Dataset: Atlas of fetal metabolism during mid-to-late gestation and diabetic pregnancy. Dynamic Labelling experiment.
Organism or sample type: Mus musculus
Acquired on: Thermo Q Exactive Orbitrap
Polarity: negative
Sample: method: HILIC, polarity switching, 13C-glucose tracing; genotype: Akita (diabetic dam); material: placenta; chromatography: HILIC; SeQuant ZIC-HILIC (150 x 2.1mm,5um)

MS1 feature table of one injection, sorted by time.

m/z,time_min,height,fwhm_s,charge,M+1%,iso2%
270.927,26.35,1.1e4,97,-,-,-
70.311,26.35,7.4e3,38,-,-,-
966.006,26.40,1.9e4,99,-,-,-
240.142,26.40,1.6e4,238,-,-,-
767.749,26.46,1.7e4,210,-,-,-
91.637,26.46,1.6e4,58,-,-,-
334.916,26.46,1.5e4,93,-,-,-
205.005,26.46,1.2e4,130,-,-,-
141.054,26.46,1.1e4,41,-,-,-
213.148,26.51,1.4e4,214,-,-,-
211.133,26.51,9.8e3,65,-,-,-
221.117,26.51,9.5e3,31,-,-,-
188.946,26.57,2.3e4,34,-,-,-
895.698,26.57,1.2e4,82,-,-,-
125.096,26.57,9.5e3,27,-,-,-
315.054,26.57,7.8e3,14,-,-,-
82.973,26.63,4.9e4,51,-,-,-
188.929,26.63,2.7e4,68,-,-,-
796.236,26.63,1.8e4,189,-,-,-
121.039,26.63,9.4e3,21,-,-,-
185.963,26.63,9.2e3,37,-,-,-
162.953,26.69,2.0e4,117,-,-,-
228.915,26.69,1.5e4,14,-,-,-
158.987,26.69,1.2e4,95,-,-,-
166.047,26.69,1.1e4,17,-,-,-
340.202,26.69,1.1e4,48,-,-,-
125.059,26.74,1.1e4,68,-,-,-
654.787,26.80,1.5e4,137,-,-,-
898.702,26.80,1.5e4,144,-,-,-
860.377,26.86,1.3e4,51,-,-,-
122.034,26.86,1.3e4,27,-,-,-
946.661,26.86,1.2e4,31,-,-,-
210.112,26.86,1.0e4,48,-,-,-
759.753,26.86,8.9e3,31,-,-,-
166.060,26.91,2.0e4,103,-,-,-
133.050,26.91,1.9e4,41,-,-,-
147.961,26.91,1.1e4,85,-,-,-
241.071,26.91,1.0e4,24,-,-,-
498.851,26.91,9.8e3,34,-,-,-
210.079,26.97,1.0e4,51,-,-,-
292.191,26.97,1.0e4,37,-,-,-
269.102,26.97,9.7e3,27,-,-,-
96.968,26.97,8.2e3,17,-,-,-
548.826,27.02,1.2e4,47,-,-,-
886.256,27.02,1.1e4,48,-,-,-
345.899,27.02,1.0e4,86,-,-,-
100.924,27.08,1.0e4,47,-,-,-
140.982,27.14,1.4e4,161,-,-,-
461.158,27.14,1.3e4,34,-,-,-
270.927,27.14,1.1e4,21,-,-,-
294.920,27.20,1.3e4,61,-,-,-
219.112,27.20,1.2e4,102,-,-,-
125.096,27.20,1.2e4,41,-,-,-
100.981,27.20,1.0e4,24,-,-,-
122.962,27.31,2.0e4,14,-,-,-
720.763,27.31,1.1e4,44,-,-,-
922.197,27.31,1.0e4,34,-,-,-
466.966,27.31,9.2e3,47,-,-,-
96.991,27.43,9.3e3,27,-,-,-
498.851,27.43,8.4e3,27,-,-,-
264.159,27.48,1.1e4,48,-,-,-
137.023,27.54,9.9e3,64,-,-,-
103.038,27.54,9.5e3,30,-,-,-
653.790,27.60,8.4e3,31,-,-,-
833.275,27.65,1.1e4,112,-,-,-
295.404,27.65,1.1e4,24,-,-,-
116.034,27.76,8.5e3,24,-,-,-
